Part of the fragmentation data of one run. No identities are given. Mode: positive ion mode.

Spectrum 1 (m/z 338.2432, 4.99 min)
m/z	intensidade
87.880	22
110.028	26
113.040	19
114.056	19
115.053	21
116.061	19
127.044	19
128.053	22
128.141	17
133.086	28
134.091	28
149.041	49
151.045	19
154.152	21
165.067	28
166.064	64
167.070	18
208.007	18
208.114	61
209.112	20
226.077	25
230.060	24
278.189	20
287.215	19
313.215	20
320.237	100
321.245	37
323.231	19

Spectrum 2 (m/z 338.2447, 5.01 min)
m/z	intensidade
83.979	24
115.054	46
116.061	32
117.078	20
123.024	39
130.072	20
132.079	20
133.086	35
147.020	19
147.105	19
148.849	20
149.042	100
150.039	34
151.040	20
165.057	46
166.067	58
179.075	30
206.099	19
206.880	22
208.117	42
223.165	21
244.900	21
262.161	22
278.190	46
283.888	20
294.072	21
320.240	81
321.243	45

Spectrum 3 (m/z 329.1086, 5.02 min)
m/z	intensidade
56.944	29
114.141	28
119.966	25
153.072	34
156.056	29
159.024	18
164.988	28
168.072	23
201.858	28
202.107	23
208.081	24
209.086	27
212.921	22
214.128	25
223.951	30
224.070	28
225.072	24
228.117	26
252.063	25
253.126	23
268.099	25
270.091	20
271.993	28
284.094	100
284.123	23
311.295	26
311.972	32
316.992	22

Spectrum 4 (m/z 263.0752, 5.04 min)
m/z	intensidade
99.988	84
104.136	41
118.062	59
125.015	66
132.043	100
132.077	68
151.109	64
155.039	73
157.075	64
160.986	79
167.140	66
181.107	73
189.933	41
190.065	71
190.161	30
203.149	71
206.079	57
217.077	89
219.078	68
219.099	77
221.871	50
222.046	46
234.077	75
235.089	59
236.067	71
246.139	68
246.185	75

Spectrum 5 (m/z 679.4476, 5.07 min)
m/z	intensidade
136.101	16
194.114	13
248.041	15
253.097	17
345.158	12
351.126	16
382.857	20
383.013	15
385.166	15
405.891	18
410.156	13
411.028	14
416.822	14
438.217	16
446.863	18
448.800	12
454.812	13
491.775	21
513.781	15
514.223	17
538.409	13
589.167	16
592.389	16
603.065	14
603.119	12
625.410	17
648.877	15
679.455	100

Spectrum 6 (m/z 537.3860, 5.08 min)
m/z	intensidade
86.920	100
119.085	69
133.980	74
198.967	84
235.019	65
250.917	74
251.119	98
253.027	65
257.122	67
274.286	74
281.161	78
285.056	65
295.145	80
299.938	67
299.982	74
305.329	86
313.204	90
315.130	88
318.240	82
334.928	67
356.877	69
366.423	92
370.220	67
371.846	78
404.848	78
420.189	82
425.161	80
460.188	96

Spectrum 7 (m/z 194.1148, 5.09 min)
m/z	intensidade
78.061	22
98.985	16
106.071	19
107.071	20
126.976	14
132.994	14
134.058	100
135.065	18
136.064	18
137.139	14
138.094	25
139.882	20
142.092	5
150.055	70
151.063	70
151.929	9
152.065	15
158.977	25
166.081	11
166.102	14
167.091	7
174.088	17
179.092	44
180.088	20
181.085	23

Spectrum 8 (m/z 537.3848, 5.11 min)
m/z	intensidade
132.041	66
186.158	74
208.121	92
229.101	98
234.934	88
250.177	54
261.172	54
269.119	96
282.920	58
285.100	52
292.991	58
305.099	76
324.173	100
324.843	74
324.900	62
326.880	76
334.055	64
348.813	54
353.719	58
385.264	92
387.878	34
415.060	38
420.985	72
438.762	70
442.812	54
477.022	70
481.169	56
511.991	78

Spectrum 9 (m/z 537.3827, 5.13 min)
m/z	intensidade
98.118	80
137.940	97
138.940	61
155.076	78
162.134	80
171.014	76
235.095	78
236.982	68
242.059	90
252.170	88
268.133	80
315.106	75
316.149	61
321.962	97
325.996	76
339.927	70
352.825	61
352.881	64
365.376	63
370.201	71
373.240	78
410.842	80
485.909	100
495.375	64
496.275	68
503.792	68
508.763	64
535.339	64

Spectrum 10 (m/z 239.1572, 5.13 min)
m/z	intensidade
98.974	40
120.883	45
120.999	32
135.985	36
141.017	45
141.054	33
146.096	32
170.093	83
171.102	100
184.127	37
203.087	32
207.069	30
219.936	37
222.096	55

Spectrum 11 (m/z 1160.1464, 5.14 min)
m/z	intensidade
161.853	23
172.062	43
196.208	33
237.108	29
239.161	100
240.168	27
242.148	34
257.179	37
359.888	28
435.799	33
456.078	26
513.082	30
538.404	29
638.283	31
675.809	32
719.806	43
753.792	31
758.652	25
780.995	32
839.217	37
845.265	35
860.693	36
902.005	37
943.992	31
945.008	27
945.081	24
958.985	31
1023.070	34

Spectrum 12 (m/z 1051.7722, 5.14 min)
m/z	intensidade
113.980	21
128.071	23
129.052	25
136.078	20
181.096	29
251.975	22
255.876	34
300.310	23
437.200	19
476.361	26
508.139	19
537.390	100
538.402	20
539.389	37
540.392	23
540.831	19
563.958	24
578.902	22
672.982	19
693.961	17
735.807	19
753.950	28
774.844	20
798.508	20
854.095	22
895.281	19
943.985	68
945.913	27

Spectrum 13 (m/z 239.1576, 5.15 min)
m/z	intensidade
117.069	12
117.919	29
133.093	24
138.949	28
143.994	23
146.096	9
153.043	24
154.064	25
155.086	18
156.081	26
157.088	27
165.067	23
168.018	36
171.105	100
173.011	20
179.103	25
182.121	24
184.100	16
184.104	29
194.903	28
195.941	24
204.112	24
207.032	23
216.011	26
220.096	21
228.935	29
229.113	29

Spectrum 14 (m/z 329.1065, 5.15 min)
m/z	intensidade
146.050	19
160.045	20
168.096	20
186.084	18
190.062	16
195.060	28
195.083	17
196.069	21
206.056	25
213.085	17
223.103	20
228.018	19
228.099	19
231.935	18
233.098	17
240.088	34
246.079	18
252.065	17
253.067	20
255.109	25
257.098	18
265.941	21
269.100	28
274.074	18
284.091	100
285.093	28
297.115	42
324.230	19

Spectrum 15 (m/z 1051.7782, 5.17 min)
m/z	intensidade
118.970	10
129.057	14
130.063	11
185.079	12
283.345	10
422.400	11
470.208	12
505.137	24
533.883	10
536.116	10
537.396	100
538.398	45
539.395	29
564.880	10
603.945	14
639.763	12
656.979	10
695.184	10
696.995	10
705.048	11
720.361	15
755.946	10
796.249	12
833.645	11
903.237	11
939.784	10
944.023	12
1042.142	17

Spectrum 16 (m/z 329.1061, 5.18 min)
m/z	intensidade
97.117	22
115.898	22
155.061	24
162.053	23
167.058	22
181.075	41
183.068	23
188.086	23
197.069	27
198.074	29
199.091	23
201.081	22
206.059	34
209.063	23
223.963	23
224.067	38
225.073	24
236.080	36
253.066	48
255.112	58
260.057	28
268.095	42
272.092	24
274.084	30
284.090	100
285.090	60
286.091	31
315.056	23

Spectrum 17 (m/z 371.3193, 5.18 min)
m/z	intensidade
106.108	28
122.053	24
173.053	22
184.119	35
220.137	36
233.031	24
265.059	31
268.259	100
269.283	25
271.036	27
315.166	18
322.208	20
327.168	23
334.907	18
341.812	8
342.055	24
342.869	25
343.094	27
343.230	29
352.126	16

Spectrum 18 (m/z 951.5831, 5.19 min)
m/z	intensidade
222.975	7
283.165	9
295.227	8
303.125	10
304.120	7
328.076	8
366.873	10
368.060	9
415.243	8
436.760	7
437.030	7
437.194	100
438.194	36
439.189	15
440.929	7
445.933	9
462.767	8
496.456	14
498.183	10
502.073	8
537.382	19
538.409	9
679.197	7
697.658	10
710.693	11
733.234	7
834.795	8
912.064	10

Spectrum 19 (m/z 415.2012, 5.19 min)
m/z	intensidade
117.069	33
119.084	100
120.091	39
120.988	31
133.003	36
134.839	15
135.070	31
135.090	28
162.979	34
177.093	27
215.090	35
219.019	21
233.189	31
245.175	26
253.262	39
268.910	16
272.157	35
273.028	43
282.254	52
295.187	26
300.900	24
331.873	30
354.236	19
368.278	47
368.805	28
369.145	34
372.883	40
400.790	16

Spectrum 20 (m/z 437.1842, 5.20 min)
m/z	intensidade
125.030	40
127.005	38
135.121	30
141.121	39
171.040	31
192.993	28
197.074	33
201.075	30
202.105	31
207.975	27
215.096	32
223.216	26
233.102	31
259.098	40
268.949	35
270.878	37
278.209	28
278.920	31
303.119	100
304.127	34
332.859	34
342.191	63
344.925	27
345.187	27
358.233	35
371.186	34
408.385	27
427.121	30

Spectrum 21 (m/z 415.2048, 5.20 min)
m/z	intensidade
49.062	7
82.987	9
103.058	10
104.060	8
107.084	17
117.069	16
119.084	100
120.084	10
133.066	17
135.080	36
138.089	11
145.102	8
149.080	8
189.081	12
193.048	7
196.965	7
197.085	9
210.021	11
220.870	7
226.119	9
251.119	11
269.926	8
290.286	9
295.077	9
313.183	11
328.993	8
348.145	10
357.002	7

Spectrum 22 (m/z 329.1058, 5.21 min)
m/z	intensidade
121.098	33
133.058	48
133.104	41
135.045	34
141.074	47
141.976	32
168.083	33
175.062	42
180.074	39
193.068	44
195.095	37
196.074	42
197.065	41
200.069	38
209.004	32
226.082	42
253.094	65
254.102	49
260.928	42
268.099	38
268.192	34
272.088	33
279.196	43
284.091	100
285.094	42
291.022	33
300.079	33
327.183	38

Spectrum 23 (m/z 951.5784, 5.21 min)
m/z	intensidade
437.191	100
438.198	23
439.202	10

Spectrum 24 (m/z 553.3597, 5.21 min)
m/z	intensidade
95.006	17
102.087	20
115.965	26
140.014	17
166.045	22
170.099	14
186.844	14
198.970	17
200.988	19
220.974	20
222.904	13
225.996	12
241.986	20
248.929	17
258.001	15
279.892	13
292.889	22
293.844	13
304.908	14
323.220	15
356.299	22
377.861	15
395.469	15
436.801	16
437.191	100
438.200	42
439.199	20
494.742	20

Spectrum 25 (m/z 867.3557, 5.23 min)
m/z	intensidade
326.147	4
342.280	4
437.210	5
449.273	4
452.680	4
452.913	4
453.166	100
454.172	40
455.173	22
649.112	4

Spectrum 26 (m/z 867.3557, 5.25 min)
m/z	intensidade
158.962	6
203.919	5
247.126	4
274.959	4
287.120	5
307.936	6
324.893	5
343.658	4
356.818	5
368.090	5
437.191	11
438.200	7
452.497	5
452.688	6
453.071	7
453.166	100
453.229	4
454.171	18
455.168	9
652.121	6

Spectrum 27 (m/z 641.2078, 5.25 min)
m/z	intensidade
83.052	34
166.063	59
197.061	34
202.107	34
221.073	37
224.923	37
225.100	43
226.089	35
236.098	37
253.093	81
253.132	38
254.090	45
254.100	63
255.092	34
265.051	35
266.073	97
269.096	43
269.122	34
280.065	35
284.083	38
298.102	92
300.115	37
312.108	45
417.152	34
437.193	100
501.169	34
565.212	66
566.209	52

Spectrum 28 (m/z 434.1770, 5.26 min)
m/z	intensidade
109.062	70
112.958	62
119.091	77
120.086	64
141.019	62
141.957	100
153.100	52
170.106	55
185.104	70
202.144	73
207.057	61
239.995	91
247.925	93
259.800	61
265.066	55
299.263	62
303.112	57
303.134	77
306.924	64
311.892	73
312.110	73
319.243	88
331.811	91
354.858	100
389.864	64
415.892	57
428.678	86
432.121	62

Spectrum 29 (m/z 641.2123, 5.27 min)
m/z	intensidade
152.070	20
168.076	21
170.910	20
182.079	23
195.092	25
197.056	28
208.102	29
209.070	31
209.118	27
221.072	38
223.083	22
224.068	33
225.105	29
226.092	23
238.072	33
252.068	27
253.098	48
254.081	36
255.080	23
266.080	47
268.054	24
268.114	47
269.093	25
282.074	22
298.107	100
299.113	36
312.108	31
565.206	45

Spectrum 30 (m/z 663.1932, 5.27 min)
m/z	intensidade
135.079	15
164.082	10
175.151	11
197.135	13
238.074	10
249.181	11
262.074	15
266.042	15
266.081	12
288.911	12
298.103	19
334.878	12
337.098	11
375.247	17
412.947	10
437.189	32
438.198	20
440.207	12
456.861	9
515.009	11
516.872	11
539.213	11
562.443	11
576.176	11
622.413	17
635.215	11
654.471	11
663.202	100

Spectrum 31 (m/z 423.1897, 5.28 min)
m/z	intensidade
64.026	23
162.939	29
195.829	9
197.171	25
211.772	19
212.930	30
228.222	23
230.117	26
234.742	14
236.067	32
246.095	35
249.108	12
277.135	25
289.957	14
295.200	23
296.984	24
314.216	14
315.219	21
319.211	19
325.199	10
328.989	22
352.178	20
363.211	15
389.122	8
393.204	15
404.117	15
414.949	3
423.193	100

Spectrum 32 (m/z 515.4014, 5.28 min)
m/z	intensidade
115.019	52
131.077	19
133.033	20
141.029	28
143.014	100
144.023	21
168.135	19
176.098	23
186.091	23
186.928	26
224.989	19
225.829	24
231.124	33
239.040	34
241.121	16
258.116	16
264.826	19
273.170	21
278.210	18
287.117	25
298.083	22
302.879	23
324.209	18
328.957	19
402.106	19
413.109	39
435.122	24
437.205	21

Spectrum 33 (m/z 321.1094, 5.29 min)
m/z	intensidade
115.056	20
152.062	34
168.077	23
171.105	59
181.068	20
182.086	18
195.089	27
196.075	39
196.092	21
197.083	25
198.089	45
208.074	53
209.078	18
224.069	64
225.073	31
226.089	35
236.069	42
242.080	29
243.079	28
252.063	36
254.104	20
256.096	65
257.098	26
268.096	48
282.082	20
284.091	100
285.097	29
314.096	19

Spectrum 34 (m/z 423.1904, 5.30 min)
m/z	intensidade
89.971	7
98.976	6
100.968	13
134.151	6
145.049	10
150.916	10
155.009	6
184.887	12
208.030	9
211.130	12
216.104	7
220.932	10
232.063	13
253.066	16
258.925	9
279.196	13
286.858	7
311.175	7
325.999	9
327.219	9
327.406	9
328.149	15
335.126	7
347.781	9
359.243	13
377.158	8
417.209	6
423.196	100

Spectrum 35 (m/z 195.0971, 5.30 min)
m/z	intensidade
95.051	63
96.055	33
121.028	100
122.037	33
134.058	40
138.949	25
140.948	24
149.054	19
149.099	27
150.048	33
154.074	39
166.081	30
167.070	28
187.010	15

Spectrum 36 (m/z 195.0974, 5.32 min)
m/z	intensidade
69.906	23
95.045	21
115.053	32
119.046	6
121.028	100
122.028	27
125.044	15
134.011	12
134.059	13
139.041	14
139.099	12
146.096	25
150.063	24
155.992	24
156.973	17
157.955	23
167.060	20

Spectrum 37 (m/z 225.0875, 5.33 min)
m/z	intensidade
63.032	45
77.039	45
100.940	23
101.950	39
105.032	100
115.997	29
116.976	42
120.964	31
121.061	46
126.965	51
132.875	59
135.052	58
138.966	38
141.961	40
149.995	33
150.056	16
153.926	47
154.059	33
158.982	36
165.074	42
166.076	42
181.067	38
186.933	57
196.091	30
197.083	80
222.952	42

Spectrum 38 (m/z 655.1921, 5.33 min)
m/z	intensidade
102.941	40
197.101	40
207.095	35
221.051	36
238.056	47
256.067	37
265.096	60
267.111	64
282.084	36
331.108	39
346.094	36
384.144	44
400.117	36
417.489	38
437.176	36
442.134	40
486.126	57
502.140	57
502.191	36
530.169	45
534.167	100
547.162	36
563.169	36
579.157	45
596.185	60
598.168	36
608.187	51
652.436	82

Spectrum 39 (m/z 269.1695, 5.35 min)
m/z	intensidade
91.048	34
95.086	44
109.099	57
115.941	34
121.063	38
125.053	41
125.102	37
133.100	39
134.031	44
135.079	85
136.076	34
137.089	46
139.073	38
139.091	47
143.083	36
144.908	45
149.134	100
150.139	36
152.148	38
153.087	40
180.927	37
181.077	38
185.117	51
192.007	40
195.134	35
196.112	43
209.081	35
229.068	42

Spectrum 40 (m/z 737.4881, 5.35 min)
m/z	intensidade
225.108	5
233.149	8
279.093	6
289.909	5
304.853	7
315.109	6
321.166	4
322.866	6
331.934	5
344.847	5
385.178	5
394.827	6
398.808	6
403.184	5
472.949	8
476.792	4
484.357	6
487.341	5
537.400	6
538.395	5
558.188	5
567.978	5
572.846	6
601.009	5
607.644	8
645.434	4
698.946	4
737.496	100

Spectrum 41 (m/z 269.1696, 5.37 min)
m/z	intensidade
92.055	26
93.068	23
107.087	39
109.101	100
114.086	20
115.055	28
119.082	44
120.088	27
121.061	21
123.082	22
125.100	27
129.066	24
133.067	34
133.097	20
135.082	67
138.101	21
139.074	35
149.132	46
151.148	25
163.078	29
167.137	35
169.088	24
185.125	24
186.109	22
191.141	26
195.136	67
196.110	41
210.829	25

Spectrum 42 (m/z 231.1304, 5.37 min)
m/z	intensidade
105.077	62
109.099	36
129.062	11
134.941	100
158.079	42
186.093	37
194.131	35

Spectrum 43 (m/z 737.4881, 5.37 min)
m/z	intensidade
107.965	70
198.967	68
273.953	86
276.906	100
293.161	93
308.918	59
317.070	88
331.655	88
400.129	59
418.127	66
437.167	68
438.193	96
444.795	71
448.319	66
459.322	64
481.081	75
494.768	82
537.388	63
554.811	73
614.004	61
638.026	79
642.705	64
656.891	68
677.641	59
728.874	61
729.643	89
733.940	75
735.261	63

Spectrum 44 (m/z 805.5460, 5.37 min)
m/z	intensidade
281.258	11
291.155	31
291.212	9
295.220	11
446.852	10
467.007	10
498.409	15
502.060	8
535.392	8
536.798	9
537.185	10
537.390	100
537.480	9
538.395	45
539.397	26
543.222	10
546.968	8
565.026	10
569.796	8
586.942	9
591.246	9
595.731	11
595.911	10
603.681	11
630.202	11
697.736	15
707.925	8
737.519	8

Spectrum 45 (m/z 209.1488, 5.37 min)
m/z	intensidade
60.966	42
93.093	42
96.896	35
100.996	45
104.962	47
105.070	88
108.964	35
119.087	54
131.084	42
133.037	57
137.097	40
139.106	21
140.948	32
150.070	50
151.058	42
163.068	12
179.105	100
180.112	58
193.117	33
194.135	42
206.262	23

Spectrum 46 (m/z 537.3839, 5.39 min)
m/z	intensidade
97.096	64
102.085	98
133.081	71
134.093	82
141.047	67
198.972	80
204.101	73
224.130	69
226.005	80
241.084	71
245.907	82
250.911	89
270.115	82
272.072	84
275.946	67
283.091	80
307.015	71
317.013	65
329.191	78
335.013	69
350.853	73
373.902	69
374.865	84
394.875	100
422.932	69
453.963	75
474.044	80
511.663	69

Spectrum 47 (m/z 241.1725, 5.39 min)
m/z	intensidade
109.888	18
119.087	56
122.105	46
126.965	43
130.877	63
133.061	38
139.066	48
144.073	61
156.074	37
156.091	57
168.078	32
169.062	39
170.037	17
170.086	31
171.103	86
172.110	100
177.122	44
184.114	50
186.112	27
197.118	23
197.138	25
199.093	29
199.993	34
209.133	28
210.124	30
211.136	36
212.161	40
224.135	44

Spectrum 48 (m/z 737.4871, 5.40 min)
m/z	intensidade
196.990	19
223.106	21
228.258	16
272.900	15
291.158	18
296.885	16
300.949	21
324.872	16
329.224	15
332.304	19
339.219	15
350.175	18
385.178	15
421.860	22
437.170	16
437.199	67
473.945	23
484.344	18
502.198	15
592.694	15
604.454	20
627.198	16
628.740	16
653.081	17
656.718	19
721.697	21
725.686	19
737.494	100

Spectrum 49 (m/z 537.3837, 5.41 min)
m/z	intensidade
48.979	100
122.099	82
172.201	62
184.136	79
204.926	59
205.001	62
205.206	79
215.891	84
218.981	72
219.176	74
221.036	61
250.911	64
297.877	90
306.774	80
319.937	85
320.175	64
323.976	64
328.080	74
332.874	59
356.901	75
370.857	57
374.033	89
385.190	69
399.290	69
400.038	62
424.329	87
433.944	77
534.818	93

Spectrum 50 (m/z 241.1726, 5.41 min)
m/z	intensidade
115.004	37
116.046	25
133.958	12
145.006	30
153.992	20
155.076	35
156.089	33
157.083	24
162.982	24
171.100	100
172.130	22
182.083	24
184.092	5
185.117	19
198.114	18
210.114	20
210.139	19
211.130	25
230.111	30

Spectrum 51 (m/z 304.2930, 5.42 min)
m/z	intensidade
79.031	46
90.989	13
91.054	100
119.085	38
126.976	37
129.023	40
134.941	24
158.947	34
203.178	40
212.232	48
213.232	35
217.955	4
219.913	29
221.157	22
228.156	30
241.128	34
273.088	26
285.057	15
287.084	32
302.242	25
302.280	41
304.294	71

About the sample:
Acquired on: maXis
Preparation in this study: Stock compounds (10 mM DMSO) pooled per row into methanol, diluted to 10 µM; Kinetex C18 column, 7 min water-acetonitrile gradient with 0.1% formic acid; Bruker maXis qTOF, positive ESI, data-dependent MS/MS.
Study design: A library of known pharmacologically active compounds was pooled by plate row and analysed by LC-MS/MS to build reference spectra for a spectral library. Each run holds a pool of compounds from one library stock plate, with no biological comparison.
Dose: 10 µM
Run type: standard
Extract: methanol
Dataset: NIH Pharmacologically Active Library
Accession: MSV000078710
